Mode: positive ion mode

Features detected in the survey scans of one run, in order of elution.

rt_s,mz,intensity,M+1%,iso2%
898,512.513,3.1e1,-,-
898,523.507,2.6e1,-,-
898,507.267,2.3e1,-,-
898,137.962,2.0e1,-,-
898,662.652,2.0e1,-,-
898,141.956,4.7e1,-,-
898,480.459,3.7e1,-,-
898,518.469,2.7e1,-,-
898,511.511,1.7e1,-,-
899,494.469,5.6e1,-,-
899,566.559,4.7e1,-,-
899,546.506,3.6e1,-,-
899,568.582,3.5e1,42,-
899,495.480,2.3e1,-,-
899,117.961,2.1e1,-,-
899,452.416,1.8e1,-,-
899,429.277,1.4e1,-,-
899,438.387,1.0e1,-,-
899,622.628,3.6e1,-,-
899,581.561,1.8e1,-,-
899,427.232,1.3e1,-,-
900,145.956,4.7e1,-,-
900,143.069,2.2e1,-,-
900,650.660,2.1e1,-,-
900,502.447,1.3e1,-,-
900,481.446,1.3e1,-,-
900,124.963,1.1e1,-,-
900,608.610,4.1e1,-,-
900,582.571,3.4e1,-,-
900,157.084,3.4e1,-,-
900,588.540,3.1e1,-,-
900,646.621,2.9e1,-,-
900,504.452,2.8e1,50,-
900,616.577,2.6e1,-,-
900,521.494,2.3e1,-,-
900,154.967,1.9e1,-,-
900,185.988,1.2e1,-,-
901,554.562,4.2e1,-,-
901,110.016,3.6e1,-,-
901,498.502,3.0e1,-,-
901,632.601,2.9e1,-,-
901,574.533,2.6e1,-,-
901,644.616,2.6e1,-,-
901,156.989,2.2e1,-,-
901,146.984,1.9e1,-,-
901,519.479,1.4e1,-,-
901,438.407,9.5e0,-,-
901,590.565,4.8e1,-,-
901,482.471,4.4e1,-,-
901,241.886,4.1e1,-,-
901,245.880,4.0e1,-,-
901,610.615,3.1e1,-,-
901,284.915,2.6e1,-,-
901,337.172,2.5e1,-,-
901,558.500,2.5e1,-,-
901,547.504,1.8e1,-,-
901,656.614,1.7e1,-,-
901,654.595,1.5e1,-,-
901,113.514,1.4e1,-,-
902,562.519,4.4e1,-,-
902,492.450,3.5e1,-,-
902,548.521,5.6e1,-,-
902,532.476,4.1e1,-,-
902,576.545,3.9e1,-,-
902,137.968,2.8e1,-,-
902,100.959,2.7e1,-,-
902,575.401,1.1e1,-,-
903,157.081,3.9e1,-,-
903,466.436,2.5e1,-,-
903,660.654,2.5e1,-,-
903,286.907,1.9e1,-,-
903,643.595,1.4e1,-,-
903,553.559,2.8e1,-,-
903,101.012,2.8e1,-,-
903,509.488,1.6e1,-,-
904,636.633,3.0e1,-,-
904,495.472,1.7e1,-,-
904,185.985,1.6e1,-,-
904,583.597,1.5e1,-,-
904,471.485,1.2e1,-,-
904,102.090,9.8e0,-,-
904,627.630,1.7e1,-,-
905,186.977,6.6e1,-,-
905,522.500,6.4e1,-,-
905,510.501,5.7e1,-,-
905,526.524,3.6e1,-,-
905,544.485,2.7e1,-,-
905,537.519,2.6e1,-,-
905,603.397,2.1e1,-,-
905,393.299,1.0e1,-,-
905,484.486,4.1e1,33,-
905,284.910,3.3e1,-,-
905,125.971,2.5e1,-,-
905,497.482,2.3e1,-,-
905,513.516,1.8e1,-,-
905,244.890,1.7e1,-,-
905,570.592,1.5e1,-,-
905,635.606,1.4e1,-,-
906,564.554,6.3e1,-,-
906,520.484,4.6e1,-,-
906,578.560,4.5e1,-,-
906,620.609,4.5e1,-,-
906,140.957,2.7e1,-,-
906,567.559,2.3e1,-,-
906,101.963,2.1e1,-,-
906,676.672,2.1e1,-,-
906,662.662,1.9e1,-,-
906,541.545,1.9e1,-,-
906,167.984,1.5e1,-,-
906,704.715,1.2e1,-,-
906,548.515,5.8e1,-,-
906,165.988,5.0e1,-,-
906,101.073,4.9e1,-,-
906,256.903,2.4e1,-,-
906,611.613,2.1e1,-,-
906,490.436,1.9e1,-,-
906,101.967,1.7e1,-,-
907,594.600,4.5e1,-,-
907,494.466,4.1e1,-,-
907,647.622,2.6e1,-,-
907,658.624,2.5e1,-,-
907,609.613,1.9e1,-,-
907,487.359,1.6e1,-,-
907,700.667,1.3e1,-,-
907,110.018,5.0e1,-,-
907,512.513,4.6e1,-,-
907,652.670,2.4e1,-,-
907,456.450,2.0e1,-,-
907,505.451,1.7e1,-,-
908,595.596,2.9e1,-,-
908,572.508,2.8e1,-,-
908,117.963,2.6e1,-,-
908,559.380,2.5e1,-,-
908,103.956,2.2e1,-,-
908,673.639,1.6e1,-,-
908,110.970,1.0e1,-,-
908,568.571,5.4e1,-,-
908,540.546,4.8e1,-,-
908,113.964,4.5e1,-,-
908,650.653,3.5e1,-,-
908,581.583,3.4e1,-,-
908,622.614,3.3e1,-,-
908,664.666,3.0e1,-,-
908,619.594,2.5e1,-,-
908,644.618,2.3e1,-,-
908,183.966,2.3e1,-,-
908,591.569,2.0e1,-,-
908,113.517,1.3e1,-,-
909,620.602,4.9e1,-,-
909,494.473,4.7e1,-,-
909,554.558,4.1e1,-,-
909,480.447,3.7e1,-,-
909,565.550,3.3e1,-,-
909,468.456,2.8e1,-,-
909,674.663,2.6e1,-,-
909,103.959,2.2e1,-,-
909,687.650,1.4e1,-,-
909,145.955,6.5e1,-,-
909,165.990,5.2e1,-,-
909,610.629,3.1e1,-,-
909,100.958,2.7e1,-,-
909,507.478,2.2e1,-,-
909,516.452,1.8e1,-,-
910,520.493,5.7e1,-,-
910,101.009,4.6e1,-,-
910,588.544,3.9e1,-,-
910,660.640,3.3e1,-,-
910,137.964,2.4e1,-,-
910,470.455,2.2e1,-,-
910,560.518,5.8e1,-,-
910,540.552,4.6e1,-,-
910,646.620,3.4e1,-,-
910,124.961,1.7e1,-,-
911,594.591,6.0e1,-,-
911,592.580,5.0e1,56,-
911,532.482,4.9e1,-,-
911,518.474,3.7e1,-,-
911,575.539,2.2e1,-,-
911,246.877,1.3e1,-,-
911,507.281,2.4e1,-,-
911,454.435,2.2e1,-,-
911,500.510,2.1e1,-,-
911,605.591,2.0e1,-,-
911,573.526,1.7e1,-,-
911,163.989,1.6e1,-,-
911,472.477,1.6e1,-,-
912,551.528,3.4e1,-,-
912,100.961,2.7e1,-,-
912,662.654,2.7e1,-,-
912,478.442,2.3e1,-,-
912,471.476,1.4e1,-,-
912,105.953,1.3e1,-,-
912,564.548,6.7e1,-,-
912,157.085,5.3e1,-,-
912,521.497,2.1e1,-,-
913,552.548,6.6e1,53,-
913,614.560,3.4e1,-,-
913,245.885,3.4e1,-,-
913,158.966,2.1e1,-,-
913,519.468,1.9e1,-,-
913,548.506,6.3e1,-,-
913,138.976,6.1e1,-,-
913,142.990,5.4e1,-,-
913,540.543,5.0e1,-,-
913,468.449,3.0e1,-,-
913,570.486,2.1e1,-,-
913,490.430,1.8e1,-,-
914,115.965,6.2e1,-,-
914,634.616,5.1e1,-,-
914,369.296,4.8e1,-,-
914,593.595,3.3e1,-,-
914,647.636,2.6e1,-,-
914,496.487,5.0e1,-,-
914,640.579,2.8e1,-,-
914,607.616,2.6e1,-,-
914,486.504,1.6e1,-,-
914,126.963,1.4e1,-,-
915,588.538,5.1e1,-,-
915,632.605,4.0e1,-,-
915,284.911,3.2e1,-,-
915,670.616,1.9e1,-,-
915,714.683,1.8e1,-,-
915,661.650,1.6e1,-,-
915,167.983,1.5e1,-,-
915,472.828,1.3e1,-,-
915,592.249,1.2e1,-,-
915,506.470,4.7e1,-,-
915,605.579,3.2e1,-,-
915,183.966,2.6e1,-,-
915,544.477,2.5e1,-,-
915,101.964,2.0e1,-,-
915,494.812,1.8e1,-,-
915,829.511,1.6e1,-,-
915,111.787,1.6e1,-,-
915,167.988,1.4e1,-,-
915,272.890,1.2e1,-,-
916,576.535,5.8e1,-,-
916,157.081,4.3e1,-,-
916,539.531,3.0e1,-,-
916,603.575,2.5e1,-,-
916,533.491,1.5e1,-,-
916,596.606,4.7e1,-,-
916,630.593,3.8e1,-,-
916,572.509,3.1e1,-,-
916,551.541,3.1e1,-,-
916,100.956,3.1e1,-,-
916,591.249,3.1e1,-,-
916,156.988,1.8e1,-,-
916,109.519,1.3e1,-,-
916,112.967,1.1e1,-,-
917,618.587,5.5e1,-,-
917,620.610,5.2e1,-,-
917,165.987,4.3e1,-,-
917,616.586,3.9e1,-,-
917,595.604,3.2e1,-,-
917,553.541,2.9e1,-,-
917,662.659,2.8e1,-,-
917,530.461,2.3e1,-,-
917,493.461,1.8e1,-,-
917,111.277,1.3e1,-,-
917,471.329,5.0e1,-,-
917,644.607,3.6e1,-,-
917,565.541,3.1e1,-,-
917,684.649,2.9e1,-,-
917,589.549,2.7e1,-,-
917,637.645,2.3e1,-,-
918,568.581,5.5e1,-,-
918,146.981,3.7e1,-,-
918,511.501,3.2e1,-,-
918,114.014,3.2e1,-,-
918,582.591,5.4e1,-,-
918,497.481,2.5e1,-,-
918,528.533,2.2e1,-,-
918,244.889,1.8e1,-,-
918,188.979,1.5e1,-,-
918,629.600,1.3e1,-,-
918,667.685,1.2e1,-,-
918,471.469,1.1e1,-,-
919,526.533,5.8e1,-,-
919,586.536,3.7e1,-,-
919,498.509,3.5e1,-,-
919,544.493,3.2e1,-,-
919,621.608,2.8e1,-,-
919,256.908,2.6e1,-,-
919,472.326,1.4e1,-,-
919,710.664,1.1e1,-,-
919,606.596,6.5e1,-,-
919,664.650,3.5e1,-,-
919,178.991,2.6e1,-,-
919,167.983,2.3e1,-,-
919,494.803,2.2e1,-,-
919,507.276,1.7e1,-,-
919,476.424,1.5e1,-,-
920,588.551,4.8e1,-,-
920,632.615,4.0e1,-,-
920,595.589,3.9e1,-,-
920,482.459,3.8e1,-,-
920,563.530,3.2e1,-,-
920,581.587,2.8e1,-,-
920,500.506,2.5e1,-,-
920,634.620,5.6e1,-,-
920,618.601,5.1e1,-,-
920,559.126,3.6e1,-,-
920,591.559,2.4e1,-,-
920,635.631,2.2e1,-,-
920,554.425,1.3e1,-,-
921,532.488,4.3e1,-,-
921,610.624,4.3e1,-,-
921,650.652,3.7e1,46,-
921,567.564,3.4e1,-,-
921,245.878,3.2e1,-,-
921,504.457,3.2e1,-,-
921,495.477,2.5e1,-,-
921,226.954,1.3e1,-,-
922,588.545,5.9e1,-,-
922,470.465,3.2e1,-,-
922,619.595,2.6e1,-,-
922,688.661,2.6e1,-,-
922,547.505,2.5e1,-,-
922,515.341,2.4e1,-,-
922,137.967,2.1e1,-,-
922,587.534,2.1e1,-,-
922,661.638,2.1e1,-,-
922,185.986,1.7e1,-,-
922,574.527,5.5e1,-,-
922,165.992,4.3e1,-,-
922,542.559,2.8e1,-,-
922,547.516,2.6e1,-,-
922,114.014,2.4e1,-,-
922,673.657,1.5e1,-,-
922,113.513,1.5e1,-,-
922,136.018,1.4e1,-,-
923,620.613,6.4e1,-,-
923,494.474,5.2e1,-,-
923,602.561,4.7e1,-,-
923,535.499,3.8e1,-,-
923,593.579,3.3e1,-,-
923,450.391,1.8e1,-,-
923,499.513,1.5e1,-,-
923,306.896,1.4e1,-,-
923,697.668,1.3e1,-,-
923,636.636,5.9e1,-,-
923,523.504,4.2e1,-,-
923,313.907,3.1e1,-,-
923,621.602,3.0e1,-,-
923,103.956,2.4e1,-,-
923,241.886,2.3e1,-,-
924,512.511,6.1e1,-,-
924,638.642,3.8e1,-,-
924,662.643,3.7e1,-,-
924,478.440,2.9e1,-,-
924,643.593,2.3e1,-,-
924,183.958,2.0e1,-,-
924,147.951,1.8e1,-,-
924,442.439,1.7e1,-,-
924,559.501,1.7e1,-,-
924,302.900,1.5e1,-,-
924,167.987,1.5e1,-,-
924,700.643,1.4e1,-,-
924,582.587,6.1e1,-,-
924,572.521,4.5e1,-,-
924,100.958,3.3e1,-,-
924,555.565,3.0e1,-,-
924,603.555,2.8e1,-,-
924,607.596,2.7e1,-,-
924,468.447,2.7e1,-,-
924,507.475,2.3e1,-,-
924,156.987,1.3e1,-,-
925,243.884,6.5e1,-,-
925,325.270,2.4e1,-,-
925,101.966,2.0e1,-,-
925,653.664,1.9e1,-,-
925,286.901,1.4e1,-,-
925,644.609,4.1e1,-,-
925,165.988,3.9e1,-,-
925,570.597,2.4e1,-,-
926,546.499,5.8e1,-,-
926,646.612,4.6e1,-,-
926,584.604,2.3e1,-,-
926,185.992,1.0e1,-,-
926,526.527,6.4e1,-,-
926,634.626,5.0e1,-,-
926,500.521,2.8e1,-,-
926,613.545,1.4e1,-,-
926,691.640,9.3e0,-,-
927,579.571,4.4e1,-,-
927,480.460,3.7e1,-,-
927,143.069,3.4e1,-,-
927,609.617,3.4e1,-,-
927,649.656,3.3e1,-,-
927,652.652,2.9e1,-,-
927,466.442,2.5e1,-,-
927,498.510,5.4e1,-,-
927,142.989,4.1e1,-,-
927,525.517,3.9e1,-,-
927,623.624,2.9e1,-,-
927,688.679,2.3e1,-,-
927,385.286,1.2e1,-,-
928,560.524,6.3e1,-,-
928,138.977,3.6e1,-,-
